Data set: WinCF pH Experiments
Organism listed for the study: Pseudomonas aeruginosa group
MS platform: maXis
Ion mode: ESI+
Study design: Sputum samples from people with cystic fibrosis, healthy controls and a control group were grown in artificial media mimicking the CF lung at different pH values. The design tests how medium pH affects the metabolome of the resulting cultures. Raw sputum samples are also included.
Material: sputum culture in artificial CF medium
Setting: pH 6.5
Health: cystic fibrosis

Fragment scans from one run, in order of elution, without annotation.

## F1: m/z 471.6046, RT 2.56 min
86.0668: 11%
112.0489: 24%
121.0244: 11%
136.0610: 100%
152.0547: 24%
158.0528: 13%
161.0541: 20%
175.0744: 12%
213.0899: 10%
216.0857: 28%
245.1636: 10%
250.0965: 11%
250.1279: 10%
255.1134: 11%
265.9836: 10%
374.9282: 10%
375.9875: 10%
452.1743: 11%

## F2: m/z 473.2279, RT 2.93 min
116.0876: 16%
155.0658: 21%
169.1393: 16%
205.0740: 17%
229.1532: 100%
229.2160: 16%
244.1346: 16%
279.1328: 17%
299.1708: 17%
317.1821: 17%
321.9401: 15%
328.1256: 15%
354.1814: 15%
361.1020: 16%
374.2245: 15%
377.2222: 15%
407.7001: 16%
454.5279: 17%

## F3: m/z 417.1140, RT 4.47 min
107.0833: 11%
119.0829: 14%
130.0661: 18%
135.0414: 11%
174.0272: 11%
190.0808: 11%
191.1111: 10%
192.0344: 18%
202.0556: 12%
228.0326: 100%
229.0365: 19%
232.0237: 10%
246.0415: 88%
247.0437: 29%
264.0558: 57%
267.1591: 11%
327.0682: 11%
329.1963: 10%

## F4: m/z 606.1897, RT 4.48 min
120.0767: 6%
158.9315: 7%
228.0324: 56%
229.0382: 7%
246.0436: 100%
247.0469: 23%
248.0453: 5%
248.9822: 6%
255.2060: 6%
264.0545: 47%
266.0695: 5%
288.0675: 6%
321.0423: 5%
411.0065: 5%
417.1107: 43%
418.1146: 28%
510.2831: 7%
511.2757: 7%

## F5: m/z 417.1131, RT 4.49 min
91.0520: 14%
118.0687: 15%
119.0824: 22%
143.0715: 12%
156.0129: 14%
174.0346: 13%
182.8982: 13%
184.0776: 12%
210.0456: 12%
220.0730: 13%
228.0338: 84%
229.0401: 12%
236.0673: 13%
246.0431: 100%
246.0736: 13%
247.0450: 18%
264.0519: 35%
316.2484: 14%

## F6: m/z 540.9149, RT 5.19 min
110.0658: 10%
152.9989: 41%
200.9523: 20%
202.9521: 15%
210.0681: 37%
211.0695: 12%
214.9532: 11%
352.9457: 73%
353.9505: 21%
354.9444: 61%
355.9508: 18%
379.0325: 100%
380.0343: 13%
381.0307: 57%
382.0359: 14%
442.9301: 10%
538.9175: 16%
540.9136: 51%

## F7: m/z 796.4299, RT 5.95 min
184.0721: 17%
232.1628: 9%
234.9577: 10%
267.1134: 10%
296.1495: 10%
303.2293: 100%
304.2335: 26%
306.2318: 10%
321.2301: 16%
330.8897: 9%
417.1688: 15%
419.1544: 13%
423.1781: 22%
435.1805: 13%
437.1970: 19%
438.2035: 10%
580.9580: 11%
717.3722: 10%

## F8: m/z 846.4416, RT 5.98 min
119.0838: 19%
120.0818: 17%
135.0843: 12%
184.0737: 13%
267.0455: 15%
295.1347: 12%
371.2853: 12%
404.9880: 14%
415.2079: 28%
416.2071: 24%
425.7614: 13%
433.2383: 14%
437.1924: 100%
438.2060: 15%
465.4638: 12%
505.1089: 14%
566.2672: 13%
583.1599: 17%

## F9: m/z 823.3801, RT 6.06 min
88.0181: 4%
119.0836: 5%
184.0967: 5%
204.0962: 5%
289.1821: 5%
306.1812: 4%
319.6621: 5%
322.9187: 4%
353.2137: 5%
378.9893: 5%
409.1760: 12%
410.1771: 6%
437.1935: 100%
437.7725: 5%
438.2000: 27%
439.1996: 10%
543.2383: 4%
764.8086: 4%

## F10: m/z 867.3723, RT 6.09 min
113.0600: 17%
202.1216: 14%
224.0097: 11%
280.2270: 14%
337.1916: 11%
357.1097: 11%
437.2022: 25%
453.1654: 100%
454.1725: 36%
455.1683: 29%
468.3073: 10%
604.5440: 22%
652.9498: 13%
666.1101: 11%
679.9977: 12%
730.2454: 11%
766.3815: 13%
808.6330: 11%

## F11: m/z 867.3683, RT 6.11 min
191.0687: 10%
232.0963: 10%
265.1452: 11%
283.0725: 10%
398.1841: 10%
415.2245: 11%
437.1880: 19%
437.2307: 13%
438.1994: 13%
453.1686: 100%
453.2748: 13%
454.1712: 34%
454.2572: 12%
455.1623: 18%
461.1508: 9%
600.6661: 10%
605.5477: 10%
766.7609: 10%

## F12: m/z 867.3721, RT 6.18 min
133.0668: 2%
140.0679: 2%
352.0789: 2%
360.7174: 3%
367.0650: 2%
410.1891: 2%
437.1913: 7%
437.9305: 2%
438.1982: 3%
441.1979: 2%
453.1680: 100%
453.2796: 3%
454.1707: 39%
455.1677: 17%
480.2464: 3%
568.1467: 2%
603.5295: 3%

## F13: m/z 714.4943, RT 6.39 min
119.0861: 11%
120.0819: 10%
184.0668: 15%
240.2739: 10%
282.2775: 70%
282.3357: 12%
283.2817: 14%
298.2742: 10%
300.2896: 22%
301.1344: 10%
301.2915: 10%
302.1593: 12%
302.2953: 12%
313.2964: 13%
358.8469: 10%
437.1942: 100%
438.1958: 30%
577.5157: 22%

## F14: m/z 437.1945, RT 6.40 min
84.0794: 5%
116.0663: 4%
120.0882: 4%
121.0618: 5%
129.0208: 4%
173.0186: 4%
229.1620: 4%
245.1546: 5%
268.2699: 4%
295.0491: 4%
299.2557: 5%
301.1306: 4%
303.1216: 23%
313.1734: 4%
332.0624: 4%
389.9881: 5%
403.3812: 4%
437.1924: 100%

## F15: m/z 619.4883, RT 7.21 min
149.0968: 9%
171.1436: 9%
173.0446: 9%
184.0693: 9%
222.1033: 10%
292.1931: 11%
314.2751: 12%
317.2122: 14%
321.2390: 100%
321.3162: 10%
322.2401: 22%
323.1753: 9%
341.3071: 11%
348.1431: 9%
355.2132: 9%
365.1398: 10%
368.2421: 9%
561.3292: 9%

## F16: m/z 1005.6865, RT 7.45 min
136.0715: 6%
306.2752: 7%
330.3337: 7%
376.2315: 7%
482.3223: 9%
504.3176: 9%
506.3539: 8%
523.9312: 6%
524.3723: 100%
525.3770: 28%
526.2863: 10%
526.3797: 11%
527.3035: 9%
527.3934: 9%
546.3564: 11%
547.3455: 6%
674.4372: 7%
967.6010: 6%

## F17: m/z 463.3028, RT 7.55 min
111.0356: 7%
123.1197: 7%
133.0964: 7%
135.0112: 7%
155.0088: 13%
187.0887: 7%
193.1597: 7%
219.0831: 7%
243.1324: 8%
294.2777: 7%
294.3140: 52%
295.3165: 11%
312.3257: 21%
327.1828: 7%
329.2643: 7%
368.2879: 8%
384.9870: 7%
463.3023: 100%

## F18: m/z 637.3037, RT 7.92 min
137.0980: 18%
185.0794: 16%
229.1317: 19%
264.2699: 17%
268.1018: 17%
299.2567: 18%
301.1337: 16%
323.2110: 29%
336.2712: 23%
338.0344: 16%
365.2310: 26%
369.2345: 18%
393.0782: 21%
525.1783: 55%
581.2410: 100%
582.2474: 21%
635.4108: 28%
637.3028: 27%

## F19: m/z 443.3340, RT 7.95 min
98.9814: 12%
103.0349: 15%
111.0526: 14%
118.0906: 13%
133.0714: 16%
153.1240: 13%
219.0628: 14%
232.0692: 17%
237.1355: 15%
265.0288: 14%
293.3004: 14%
313.2088: 21%
354.2044: 16%
363.8577: 13%
376.2852: 15%
426.1989: 15%
441.2313: 14%
443.3338: 100%

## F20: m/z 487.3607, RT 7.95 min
118.0872: 13%
121.0640: 11%
130.0458: 11%
148.1229: 12%
184.0714: 19%
186.0789: 12%
212.1194: 14%
242.1791: 12%
294.1964: 12%
313.2792: 11%
319.3138: 13%
366.2352: 12%
382.3906: 12%
404.3163: 12%
412.1560: 12%
415.3665: 13%
427.2064: 11%
487.3628: 100%

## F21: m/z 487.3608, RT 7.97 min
113.1025: 15%
119.0885: 9%
142.9482: 9%
161.0918: 8%
163.0759: 9%
170.0718: 13%
184.0743: 8%
207.2151: 8%
263.1846: 10%
273.2239: 8%
294.1286: 8%
318.0049: 10%
351.2891: 8%
363.1647: 10%
367.3093: 8%
466.3828: 8%
484.3112: 8%
487.3636: 100%

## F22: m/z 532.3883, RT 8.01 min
97.0272: 15%
106.8632: 15%
107.0832: 13%
110.0721: 13%
112.0855: 13%
120.0850: 15%
133.1079: 13%
142.0509: 14%
184.0668: 13%
264.2599: 14%
279.1861: 17%
291.2292: 13%
321.1988: 13%
340.6989: 13%
415.2526: 13%
489.3026: 24%
523.4936: 14%
532.3890: 100%

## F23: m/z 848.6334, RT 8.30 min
104.1070: 8%
124.9963: 7%
150.1083: 8%
154.1217: 8%
184.0719: 100%
186.0717: 24%
204.0917: 22%
264.2661: 16%
296.2898: 7%
366.1344: 14%
406.3328: 9%
561.5027: 8%
635.3861: 9%
659.2933: 11%
666.6359: 10%
684.6536: 19%
706.6475: 7%
845.7047: 12%

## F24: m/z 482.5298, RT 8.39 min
83.0455: 13%
123.1184: 13%
184.0737: 13%
185.0824: 13%
226.2510: 18%
232.2206: 14%
242.2812: 20%
254.2862: 17%
257.0895: 16%
258.2745: 20%
287.3090: 13%
324.3419: 14%
325.3343: 14%
452.4248: 17%
464.5261: 17%
480.5110: 100%
480.5490: 33%
482.5295: 66%

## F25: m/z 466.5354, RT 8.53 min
102.0566: 11%
121.0605: 10%
124.0924: 14%
154.9373: 9%
170.9905: 9%
171.0971: 10%
184.0710: 9%
195.1376: 9%
207.1319: 10%
243.2910: 9%
253.2127: 10%
270.1404: 9%
288.2870: 9%
324.1451: 10%
387.2650: 11%
404.3044: 12%
409.4044: 9%
466.5370: 100%

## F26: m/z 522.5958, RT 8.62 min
86.0984: 7%
109.1004: 7%
137.0238: 7%
153.1191: 7%
165.1237: 9%
177.0715: 9%
184.0292: 7%
184.0723: 7%
199.0417: 8%
252.2637: 9%
259.2038: 7%
273.9962: 7%
283.2867: 12%
342.2383: 7%
407.8372: 7%
465.1808: 7%
478.2402: 9%
522.5970: 100%

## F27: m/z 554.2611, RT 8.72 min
101.0709: 31%
121.0640: 29%
132.0917: 27%
135.1201: 25%
163.1137: 38%
210.0055: 35%
252.2709: 27%
270.2939: 27%
293.1574: 33%
373.2221: 25%
382.1186: 29%
419.1817: 57%
420.1811: 25%
492.0844: 29%
505.5449: 32%
508.3063: 25%
552.4223: 28%
554.2609: 100%

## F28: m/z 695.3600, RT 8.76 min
184.0717: 43%
282.2805: 9%
389.2625: 7%
393.0939: 12%
420.0915: 8%
523.4851: 9%
525.1819: 12%
526.1736: 10%
551.5022: 9%
552.5325: 17%
553.5366: 10%
564.6931: 7%
581.2448: 100%
582.2528: 19%
637.3041: 89%
638.3099: 31%
659.2875: 32%
692.4792: 7%

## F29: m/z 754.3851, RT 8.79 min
86.0929: 7%
116.0675: 11%
118.0850: 69%
138.0527: 10%
184.0727: 100%
264.2651: 11%
264.2916: 7%
361.2763: 7%
362.2745: 12%
389.3082: 10%
525.1831: 8%
581.2435: 14%
613.5488: 13%
637.3076: 33%
638.3052: 16%
639.3438: 8%
659.3110: 12%
660.2929: 9%

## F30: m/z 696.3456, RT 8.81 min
184.0749: 9%
375.2949: 3%
391.2889: 3%
393.0893: 6%
470.4131: 3%
525.1765: 9%
552.5365: 6%
553.5373: 6%
581.2430: 39%
582.2476: 12%
584.2437: 4%
637.3055: 45%
638.3137: 17%
639.3101: 4%
659.2892: 100%
659.6550: 4%
660.2832: 8%
677.3105: 9%

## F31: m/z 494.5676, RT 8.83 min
93.0701: 7%
99.9848: 6%
125.0932: 6%
133.1036: 10%
136.0577: 6%
142.0962: 6%
163.1495: 6%
182.0983: 6%
184.0747: 9%
210.0806: 7%
228.2005: 6%
238.2544: 5%
243.2788: 6%
270.1472: 7%
300.1627: 6%
328.2237: 5%
487.3254: 6%
494.5654: 100%

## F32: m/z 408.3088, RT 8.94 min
93.0682: 20%
94.0218: 20%
95.0326: 19%
111.0359: 21%
125.0000: 20%
139.0816: 20%
149.0238: 29%
150.0882: 32%
182.0816: 42%
183.0938: 28%
184.0715: 95%
191.0470: 18%
193.1325: 21%
250.1781: 100%
260.2420: 19%
264.2676: 29%
266.1846: 37%
406.1866: 24%

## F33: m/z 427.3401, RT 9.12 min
95.0830: 11%
97.0991: 13%
118.0883: 11%
125.0798: 12%
129.0887: 11%
137.1333: 11%
169.1526: 11%
227.2195: 11%
281.2296: 11%
311.2911: 15%
324.3259: 30%
325.3220: 19%
326.3058: 12%
348.3274: 17%
369.7015: 11%
391.3323: 13%
424.3354: 11%
427.3411: 100%

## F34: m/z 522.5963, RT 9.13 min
121.1034: 3%
140.0581: 3%
145.1022: 3%
184.0721: 8%
191.1044: 3%
220.1380: 3%
221.1153: 3%
240.2649: 3%
264.2680: 5%
270.2808: 4%
270.3178: 3%
309.1167: 3%
322.2438: 5%
329.7195: 3%
350.3800: 3%
357.1471: 3%
512.3611: 3%
522.5967: 100%

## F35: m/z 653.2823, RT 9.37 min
77.0353: 19%
99.0264: 25%
118.8520: 19%
147.1128: 19%
252.2683: 19%
264.2679: 91%
265.2729: 55%
273.0362: 22%
282.2802: 51%
353.0027: 28%
409.0639: 52%
485.0940: 20%
541.1561: 57%
542.1702: 30%
543.1471: 19%
597.2183: 100%
598.2236: 21%
653.2864: 46%

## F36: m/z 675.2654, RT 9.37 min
101.0689: 17%
186.0714: 31%
212.0442: 16%
220.7903: 17%
230.1111: 19%
251.2616: 16%
292.3013: 22%
313.2792: 17%
375.3218: 19%
378.2968: 20%
395.3177: 18%
407.1407: 34%
534.4823: 21%
599.2169: 26%
672.6071: 19%
673.4606: 16%
673.6306: 27%
675.2629: 100%

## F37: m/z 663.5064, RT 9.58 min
214.1188: 8%
237.1721: 8%
264.2691: 9%
277.2269: 10%
279.2661: 8%
286.1208: 9%
291.2287: 9%
298.2642: 9%
300.2828: 14%
333.2445: 8%
502.4982: 12%
521.5765: 9%
522.4902: 100%
523.4910: 34%
524.5016: 45%
524.6636: 9%
525.5067: 20%
525.6020: 9%

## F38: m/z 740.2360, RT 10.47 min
184.0724: 100%
185.0760: 26%
186.0799: 12%
263.2463: 4%
337.2718: 8%
351.1501: 4%
449.0968: 5%
460.2456: 4%
601.5143: 10%
603.5327: 25%
604.5460: 4%
699.2087: 77%
700.2134: 17%
700.3296: 5%
701.2109: 37%
702.2082: 7%
703.2117: 4%
736.5771: 6%

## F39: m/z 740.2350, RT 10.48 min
107.0852: 8%
184.0724: 100%
184.1143: 6%
185.0757: 29%
186.0746: 18%
241.1939: 9%
283.2607: 9%
293.2932: 6%
363.2849: 9%
449.1013: 7%
603.5323: 33%
680.5182: 7%
699.2075: 79%
700.2112: 52%
701.2081: 69%
702.2088: 19%
717.2070: 8%
736.5720: 9%

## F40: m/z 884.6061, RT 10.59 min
62.9040: 9%
124.0857: 8%
184.0733: 14%
258.2413: 11%
283.0228: 10%
305.9792: 14%
306.9850: 7%
433.3268: 11%
558.5405: 9%
577.5191: 7%
799.4844: 7%
800.1421: 7%
819.6186: 9%
851.5941: 8%
881.4752: 8%
882.4838: 11%
882.7091: 12%
884.6057: 100%

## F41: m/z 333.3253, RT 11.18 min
91.0483: 12%
121.0641: 13%
122.0821: 22%
123.0902: 88%
125.0553: 12%
135.0920: 23%
136.0997: 18%
137.1091: 25%
137.1309: 16%
159.1161: 15%
171.1829: 12%
178.1365: 13%
202.1217: 14%
273.1381: 14%
305.3072: 14%
318.2975: 13%
325.6715: 14%
333.3242: 100%

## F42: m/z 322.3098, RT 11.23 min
97.0586: 12%
101.0689: 14%
124.0857: 14%
133.1057: 12%
144.0863: 13%
150.1255: 13%
151.1698: 12%
165.0846: 11%
167.0982: 11%
172.0031: 11%
174.0662: 14%
196.1107: 14%
262.1339: 14%
263.2054: 14%
303.2698: 12%
304.2017: 16%
320.3008: 18%
322.3090: 100%

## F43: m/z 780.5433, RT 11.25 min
86.0938: 18%
95.0867: 18%
146.9784: 24%
184.0722: 100%
389.3000: 19%
552.3658: 19%
575.4982: 17%
577.5252: 18%
597.4879: 25%
607.3931: 34%
608.3916: 19%
639.5724: 17%
663.4551: 47%
664.4576: 28%
665.4485: 24%
723.4943: 37%
724.4890: 22%
780.5459: 39%

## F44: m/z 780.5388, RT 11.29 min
73.0066: 19%
86.0929: 24%
118.0842: 31%
146.9821: 44%
184.0727: 100%
389.3061: 28%
551.3278: 19%
552.3239: 21%
577.5125: 15%
597.4906: 19%
598.4837: 20%
599.5072: 18%
607.3872: 23%
663.4559: 32%
664.4526: 32%
721.4752: 35%
722.4802: 16%
723.4972: 23%

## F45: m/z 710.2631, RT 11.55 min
141.1404: 8%
184.0750: 9%
227.1776: 9%
383.0869: 12%
517.5308: 9%
653.2131: 10%
664.4523: 10%
667.2364: 100%
667.8036: 10%
668.2383: 37%
669.2337: 55%
670.2397: 13%
671.2584: 10%
673.2142: 11%
687.2766: 14%
707.4255: 9%
708.2628: 17%
710.2675: 10%

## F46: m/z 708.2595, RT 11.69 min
98.0677: 20%
101.0687: 19%
133.0895: 18%
184.0713: 38%
293.1705: 16%
340.2956: 17%
402.2159: 16%
563.5315: 21%
564.6542: 17%
661.4509: 16%
665.4601: 16%
667.2361: 100%
668.2385: 34%
669.2385: 22%
670.2582: 31%
705.4719: 17%
705.6081: 24%
708.2585: 34%

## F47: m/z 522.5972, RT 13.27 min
124.0854: 5%
125.0003: 6%
155.1944: 6%
182.9974: 5%
184.0731: 7%
185.1117: 6%
204.1440: 5%
252.2670: 8%
260.9471: 4%
264.2657: 21%
271.3237: 6%
282.2794: 6%
340.3390: 5%
356.1028: 6%
401.2116: 5%
436.2546: 5%
499.7368: 5%
522.5966: 100%

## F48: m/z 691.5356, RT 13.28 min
102.0684: 9%
107.0604: 9%
109.1002: 9%
135.0019: 9%
156.0400: 9%
184.0724: 100%
185.0787: 12%
198.0049: 11%
240.8995: 10%
264.2682: 17%
267.2439: 9%
309.3118: 11%
340.3280: 9%
472.9374: 9%
550.5201: 73%
551.5189: 49%
552.5327: 71%
553.5377: 17%
